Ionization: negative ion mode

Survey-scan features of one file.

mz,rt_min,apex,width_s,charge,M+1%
260.883,4.85,6.4e1,7,-,-
262.887,4.85,3.7e1,8,-,-
339.057,4.86,1.1e3,4,1,24
224.058,4.86,5.9e2,5,-,-
733.041,4.86,5.8e2,4,1,39
1131.031,4.86,4.5e2,4,1,51
809.005,4.86,2.7e2,6,-,-
164.040,4.86,2.4e2,4,-,-
836.965,4.86,1.8e2,5,-,-
677.106,4.86,1.6e2,5,-,-
858.975,4.86,1.5e2,4,-,-
438.982,4.86,1.2e2,5,-,-
208.028,4.86,1.1e2,4,-,-
114.997,4.86,1.1e2,4,-,-
179.063,4.86,9.3e1,7,-,-
442.978,4.86,8.4e1,4,-,-
840.957,4.86,8.2e1,4,-,-
511.944,4.86,6.3e1,6,-,-
872.929,4.86,5.7e1,4,-,-
149.018,4.86,5.6e1,7,-,-
246.850,4.86,5.3e1,5,-,-
984.868,4.86,5.2e1,4,-,-
222.043,4.86,5.0e1,4,-,-
190.880,4.86,4.4e1,16,-,-
214.893,4.86,3.9e1,4,-,-
244.849,4.86,3.2e1,24,-,-
164.886,4.88,1.1e2,363,-,-
486.941,4.88,4.5e1,8,-,-
237.001,4.88,4.4e1,6,-,-
590.890,4.90,7.0e1,6,-,-
542.899,4.93,9.5e1,5,-,-
792.952,4.93,7.8e1,5,-,-
394.978,4.93,6.8e1,7,-,-
546.894,4.93,5.7e1,4,-,-
787.959,4.93,3.6e1,5,-,-
133.007,4.95,2.5e2,5,-,-
544.897,4.95,7.0e1,5,-,-
248.930,4.95,3.4e1,32,-,-
494.054,5.00,3.6e3,4,1,35
597.982,5.00,7.0e1,4,-,-
307.774,5.00,3.9e1,6,-,-
310.777,5.08,3.3e1,5,-,-
416.090,5.10,3.4e2,4,-,-
220.820,5.14,3.2e1,14,-,-
305.774,5.24,6.0e1,18,-,-
462.073,5.25,1.5e3,4,-,-
478.069,5.25,5.3e2,5,-,-
307.770,5.25,4.4e1,22,-,-
310.778,5.25,3.6e1,8,-,-
244.848,5.34,3.2e1,13,-,-
240.854,5.36,3.7e1,15,-,-
302.772,5.37,6.5e1,32,-,-
302.776,5.39,6.4e1,16,-,-
250.931,5.39,3.6e1,8,-,-
310.771,5.39,3.3e1,10,-,-
591.147,5.41,1.3e3,4,1,31
693.068,5.41,2.5e2,4,-,-
695.068,5.41,1.2e2,4,1,39
735.035,5.41,3.7e1,4,-,-
301.775,5.42,4.1e1,34,-,-
146.892,5.46,5.3e1,90,-,-
246.847,5.51,3.3e1,12,-,-
302.773,5.54,5.7e1,6,-,-
300.775,5.54,3.2e1,5,-,-
305.773,5.56,5.8e1,26,-,-
308.773,5.56,5.1e1,17,-,-
304.773,5.61,7.5e1,122,-,-
306.770,5.65,6.0e1,7,-,-
492.087,5.70,4.7e1,4,-,-
310.771,5.70,4.2e1,26,-,-
842.980,5.71,4.3e1,6,-,-
223.051,5.71,3.8e1,4,-,-
298.784,5.71,3.6e1,34,-,-
591.148,5.73,1.2e3,5,1,31
693.069,5.73,2.6e2,5,-,-
695.066,5.73,1.2e2,5,1,42
735.043,5.73,6.5e1,5,-,-
842.996,5.73,5.5e1,5,-,-
307.770,5.73,4.5e1,12,-,-
733.048,5.73,4.0e1,5,-,-
837.959,5.73,3.2e1,5,-,-
248.931,5.73,3.1e1,7,-,-
137.003,5.75,3.1e1,43,-,-
240.859,5.80,3.6e1,8,-,-
306.772,5.83,6.1e1,61,-,-
300.772,5.83,3.5e1,14,-,-
308.769,5.90,5.0e1,7,-,-
140.894,5.90,3.1e1,59,-,-
301.776,5.93,3.2e1,6,-,-
532.007,5.99,8.3e1,4,-,-
303.771,5.99,4.1e1,24,-,-
240.856,5.99,3.4e1,10,-,-
476.087,6.00,1.6e3,5,1,26
492.084,6.00,7.0e2,5,1,26
695.935,6.00,4.5e1,3,-,-
202.884,6.04,3.2e1,11,-,-
143.893,6.05,3.3e1,39,-,-
308.770,6.07,5.2e1,7,-,-
299.775,6.07,3.3e1,11,-,-
144.890,6.09,4.7e1,109,-,-
307.773,6.09,4.4e1,30,-,-
789.230,6.16,1.0e2,6,1,50
845.142,6.16,3.9e1,7,-,-
552.162,6.17,3.4e1,5,-,-
591.148,6.19,2.0e2,6,1,33
693.076,6.19,3.6e1,7,-,-
309.772,6.19,3.4e1,17,-,-
306.774,6.26,5.7e1,19,-,-
301.776,6.26,3.1e1,15,-,-
303.772,6.31,4.3e1,28,-,-
240.859,6.36,3.6e1,8,-,-
146.891,6.38,4.8e1,28,-,-
308.774,6.43,5.6e1,54,-,-
300.776,6.46,4.6e1,15,-,-
116.925,6.46,3.1e1,8,-,-
302.774,6.48,6.9e1,63,-,-
310.776,6.55,3.5e1,23,-,-
304.768,6.56,6.1e1,10,-,-
298.783,6.61,3.1e1,11,-,-
220.820,6.63,3.7e1,42,-,-
303.775,6.63,3.6e1,16,-,-
300.780,6.67,4.0e1,12,-,-
190.880,6.67,3.1e1,17,-,-
305.773,6.68,5.2e1,39,-,-
301.776,6.70,3.4e1,26,-,-
299.780,6.70,3.1e1,10,-,-
310.773,6.72,3.7e1,8,-,-
162.885,6.73,2.0e2,644,-,-
307.771,6.73,5.1e1,39,-,-
161.886,6.78,1.1e2,607,-,-
240.855,6.78,4.1e1,40,-,-
308.770,6.82,5.3e1,31,-,-
156.887,6.85,1.0e2,540,-,-
302.772,6.85,5.6e1,11,-,-
303.770,6.87,3.7e1,18,-,-
202.887,6.90,3.1e1,19,-,-
310.770,6.94,4.2e1,8,-,-
479.235,6.99,3.1e1,6,-,-
302.777,7.01,5.5e1,10,-,-
304.774,7.02,6.2e1,15,-,-
202.885,7.02,3.1e1,4,-,-
270.854,7.06,3.5e1,21,-,-
305.774,7.07,5.4e1,24,-,-
160.885,7.09,1.4e2,627,-,-
310.775,7.11,3.5e1,5,-,-
302.774,7.23,6.3e1,65,-,-
158.886,7.28,9.9e1,610,-,-
202.883,7.28,3.4e1,18,-,-
140.893,7.31,3.3e1,63,-,-
240.857,7.33,3.6e1,19,-,-
304.776,7.38,6.5e1,10,-,-
306.772,7.38,6.2e1,21,-,-
303.773,7.38,3.9e1,29,-,-
307.772,7.40,4.4e1,56,-,-
298.787,7.45,3.7e1,6,-,-
306.770,7.47,6.6e1,16,-,-
308.771,7.47,4.5e1,22,-,-
146.892,7.50,5.7e1,188,-,-
143.893,7.50,4.2e1,62,-,-
296.784,7.50,3.1e1,22,-,-
240.852,7.52,4.0e1,11,-,-
148.895,7.52,3.2e1,37,-,-
301.779,7.53,3.3e1,14,-,-
202.885,7.62,3.4e1,7,-,-
301.774,7.69,3.8e1,23,-,-
303.772,7.74,3.9e1,34,-,-
298.781,7.74,3.7e1,16,-,-
300.776,7.75,4.0e1,59,-,-
159.886,7.77,1.2e2,627,-,-
306.774,7.79,5.6e1,13,-,-
298.788,7.91,3.3e1,7,-,-
310.768,7.94,3.3e1,11,-,-
306.772,8.03,4.9e1,13,-,-
202.886,8.03,3.3e1,19,-,-
246.847,8.06,3.2e1,5,-,-
306.767,8.09,4.7e1,12,-,-
298.784,8.09,3.3e1,7,-,-
305.775,8.13,4.1e1,10,-,-
148.898,8.15,3.1e1,6,-,-
300.779,8.16,4.2e1,13,-,-
144.890,8.20,4.0e1,71,-,-
307.775,8.21,4.0e1,6,-,-
303.769,8.32,3.3e1,14,-,-
302.775,8.35,5.4e1,21,-,-
200.886,8.37,3.4e1,13,-,-
240.858,8.38,3.9e1,46,-,-
270.853,8.38,3.3e1,12,-,-
308.776,8.40,3.8e1,11,-,-
306.774,8.43,5.1e1,17,-,-
310.772,8.45,3.9e1,26,-,-
300.779,8.47,3.7e1,10,-,-
307.772,8.50,4.2e1,56,-,-
364.729,8.50,3.1e1,12,-,-
303.776,8.59,3.4e1,10,-,-
304.772,8.67,5.2e1,23,-,-
302.770,8.67,4.3e1,7,-,-
305.773,8.69,4.4e1,32,-,-
200.884,8.69,4.2e1,37,-,-
306.771,8.72,4.5e1,19,-,-
240.856,8.74,4.2e1,22,-,-
270.852,8.79,3.5e1,23,-,-
302.773,8.86,4.9e1,10,-,-
308.769,8.93,3.7e1,18,-,-
530.065,9.05,3.9e1,9,-,-
530.058,9.06,3.3e1,6,-,-
634.989,9.08,5.2e1,17,-,-
164.887,9.10,9.6e1,10,-,-
306.768,9.10,3.7e1,8,-,-
636.994,9.11,3.4e1,11,-,-
164.886,9.15,9.6e1,204,-,-
304.773,9.22,5.4e1,40,-,-
306.771,9.25,5.0e1,12,-,-
305.773,9.27,5.0e1,40,-,-
240.857,9.28,3.6e1,8,-,-
143.892,9.32,3.3e1,42,-,-
302.776,9.42,4.5e1,14,-,-
240.853,9.42,3.3e1,21,-,-
307.775,9.44,3.4e1,27,-,-
300.778,9.49,3.6e1,12,-,-
308.769,9.51,4.1e1,15,-,-
146.892,9.61,4.8e1,44,-,-
429.781,9.64,3.1e1,24,-,-
306.771,9.66,3.5e1,10,-,-
305.772,9.69,3.1e1,8,-,-
200.884,9.86,5.6e1,76,-,-
302.771,9.88,4.5e1,9,-,-
240.854,10.02,3.1e1,10,-,-
200.882,10.03,5.6e1,9,-,-
429.785,10.08,3.2e1,22,-,-
244.843,10.13,3.5e1,7,-,-
143.892,10.15,3.1e1,57,-,-
146.894,10.20,4.5e1,59,-,-
305.772,10.20,3.4e1,8,-,-
242.850,10.22,3.6e1,10,-,-
306.769,10.24,3.4e1,10,-,-
240.854,10.24,3.3e1,11,-,-
156.888,10.36,9.3e1,101,-,-
174.855,10.37,3.8e1,58,-,-
260.810,10.37,3.3e1,5,-,-
302.773,10.41,3.3e1,38,-,-
304.773,10.46,3.7e1,4,-,-
429.784,10.51,3.1e1,5,-,-
146.890,10.58,3.4e1,16,-,-
429.777,10.63,3.3e1,10,-,-
202.884,10.71,4.2e1,27,-,-
308.769,10.76,3.3e1,16,-,-
144.887,10.99,3.4e1,7,-,-
200.884,11.02,8.3e1,66,-,-
270.858,11.07,3.0e1,9,-,-
174.858,11.09,3.6e1,19,-,-
102.930,11.14,4.0e1,37,-,-
146.891,11.29,4.0e1,52,-,-
202.884,11.31,3.9e1,17,-,-
200.884,11.39,9.1e1,23,-,-
200.882,11.48,9.4e1,8,-,-
344.843,11.50,3.6e1,14,-,-
340.845,11.63,3.3e1,9,-,-
144.891,11.68,3.1e1,17,-,-
265.137,11.72,1.1e2,18,1,15
158.886,11.82,5.5e1,121,-,-
429.783,11.90,3.1e1,23,-,-
146.890,11.95,3.4e1,8,-,-
100.962,12.02,2.2e2,778,-,-
340.849,12.14,3.2e1,14,-,-
164.886,12.16,6.6e1,59,-,-
174.858,12.16,4.1e1,52,-,-
144.885,12.19,3.1e1,10,-,-
340.846,12.24,3.6e1,9,-,-
174.855,12.24,3.5e1,13,-,-
146.892,12.31,3.3e1,11,-,-
162.885,12.45,1.0e2,97,-,-
202.888,12.45,3.8e1,10,-,-
146.890,12.53,3.4e1,9,-,-
174.858,12.55,3.4e1,17,-,-
202.885,12.65,4.5e1,88,-,-
160.886,12.72,6.5e1,115,-,-
161.886,12.77,4.8e1,13,-,-
311.156,12.82,3.5e1,19,-,-
102.931,12.86,3.4e1,142,-,-
486.263,12.89,4.2e1,10,-,-
485.263,13.01,1.1e2,24,-,-
164.885,13.09,5.2e1,93,-,-
161.887,13.16,4.5e1,13,-,-
202.881,13.25,4.6e1,9,-,-
309.162,13.33,5.9e1,16,-,-
161.888,13.37,3.6e1,11,-,-
202.885,13.50,4.2e1,75,-,-
161.886,13.55,3.9e1,54,-,-
159.887,13.60,4.8e1,26,-,-
100.927,13.72,5.3e1,10,-,-
200.884,13.76,1.3e2,210,-,-
174.857,13.81,4.0e1,31,-,-
202.882,13.88,3.4e1,22,-,-
159.886,14.20,4.1e1,37,-,-
743.459,14.23,3.8e1,33,-,-
174.860,14.30,3.2e1,13,-,-
240.856,14.44,3.3e1,14,-,-
655.399,14.54,7.3e1,6,-,-
353.185,14.59,5.4e1,26,-,-
164.889,14.62,3.7e1,7,-,-
198.889,14.81,5.1e1,47,-,-
159.887,14.81,4.1e1,11,-,-
156.892,14.85,4.2e1,11,-,-
160.927,14.91,7.4e1,24,-,-
178.938,14.91,4.9e1,10,-,-
180.933,14.93,8.2e1,29,-,-
161.887,14.95,3.6e1,26,-,-
244.852,14.97,5.0e1,21,-,-
158.932,14.97,4.8e1,26,-,-
743.469,14.98,4.9e1,9,-,-
240.854,14.98,3.3e1,16,-,-
485.259,15.00,3.6e1,23,-,-
174.856,15.05,3.1e1,28,-,-
178.936,15.07,4.4e1,13,-,-
178.939,15.14,3.8e1,4,-,-
593.138,15.14,3.1e1,18,-,-
156.889,15.20,5.2e1,67,-,-
242.855,15.20,4.0e1,19,-,-
240.861,15.22,5.3e1,6,-,-
144.886,15.22,3.4e1,10,-,-
457.302,15.31,3.1e1,6,-,-
743.460,15.32,4.6e1,49,-,-
325.173,15.37,4.3e1,68,-,-
146.893,15.37,4.2e1,47,-,-
159.887,15.39,6.0e1,36,-,-
238.859,15.41,4.0e1,7,-,-
158.886,15.44,4.5e1,59,-,-
485.261,15.48,3.4e1,8,-,-
198.889,15.48,3.4e1,5,-,-
164.886,15.49,4.8e1,44,-,-
118.922,15.56,3.2e1,104,-,-
161.885,15.61,4.6e1,32,-,-
238.859,15.61,3.6e1,24,-,-
240.857,15.61,3.4e1,6,-,-
713.151,15.63,5.9e1,26,-,-
240.861,15.71,4.5e1,16,-,-
355.144,15.75,5.4e1,9,-,-
593.142,15.75,3.8e1,18,1,61
357.144,15.76,3.6e1,6,-,-
156.887,15.80,4.0e1,16,-,-
116.921,15.82,2.9e2,150,-,-
926.202,15.85,3.1e1,45,-,-
713.153,15.87,5.6e1,24,-,-
144.884,15.87,3.6e1,6,-,-
926.189,15.90,3.6e1,14,-,-
593.134,15.97,3.2e1,5,-,-
713.163,16.04,5.2e1,11,-,-
925.198,16.04,4.8e1,37,-,-
805.595,16.07,3.7e1,27,-,-
485.262,16.09,3.1e1,23,-,-
117.921,16.10,7.6e1,142,-,-
714.163,16.10,3.1e1,4,-,-
218.819,16.16,3.4e1,38,-,-
113.922,16.17,5.0e1,109,-,-
925.192,16.17,4.7e1,10,-,-
134.889,16.22,4.5e1,65,-,-
201.853,16.29,4.3e1,15,-,-
115.913,16.38,4.4e2,171,-,-
234.811,16.38,4.3e1,14,-,-
100.928,16.39,2.6e2,142,-,-
713.161,16.41,4.9e1,12,-,-
201.849,16.44,4.3e1,14,-,-
199.842,16.50,6.8e1,64,-,-
219.976,16.51,3.2e1,28,-,-
451.302,16.53,8.3e1,8,-,-
201.852,16.53,4.1e1,12,-,-
101.929,16.55,5.5e1,108,-,-
200.849,16.56,1.6e2,80,-,-
397.210,16.56,3.5e1,38,-,-
201.848,16.61,4.1e1,14,-,-
383.697,16.61,4.1e1,14,-,-
278.976,16.67,3.9e1,14,-,-
915.557,16.75,1.9e2,7,1,67
182.981,16.75,4.3e1,83,-,-
593.139,16.82,5.3e1,62,-,-
184.855,16.87,3.1e1,8,-,-
437.326,16.89,1.3e2,5,1,33
201.849,16.90,3.3e1,22,-,-
293.167,16.97,1.1e2,44,-,-
713.154,16.99,5.6e1,50,-,-
160.888,16.99,3.1e1,5,-,-
925.190,17.01,5.6e1,8,-,-
199.843,17.02,4.5e1,26,-,-
691.515,17.09,3.7e1,45,1,54
278.977,17.14,4.5e1,27,-,-
451.338,17.18,1.3e2,4,-,-
452.350,17.18,5.7e1,3,-,-
593.138,17.24,5.2e1,32,-,-
926.197,17.24,5.1e1,28,-,-
219.976,17.26,3.3e1,27,-,-
278.977,17.28,5.0e1,26,-,-
925.197,17.41,7.2e1,33,-,-
713.155,17.46,6.1e1,41,-,-
759.585,17.50,4.7e1,22,-,-
134.889,17.52,3.3e1,39,-,-
714.161,17.57,3.3e1,8,-,-
485.262,17.62,4.1e1,20,-,-
691.506,17.63,3.6e1,7,-,-
169.869,17.63,3.6e1,13,-,-
167.871,17.63,3.5e1,10,-,-
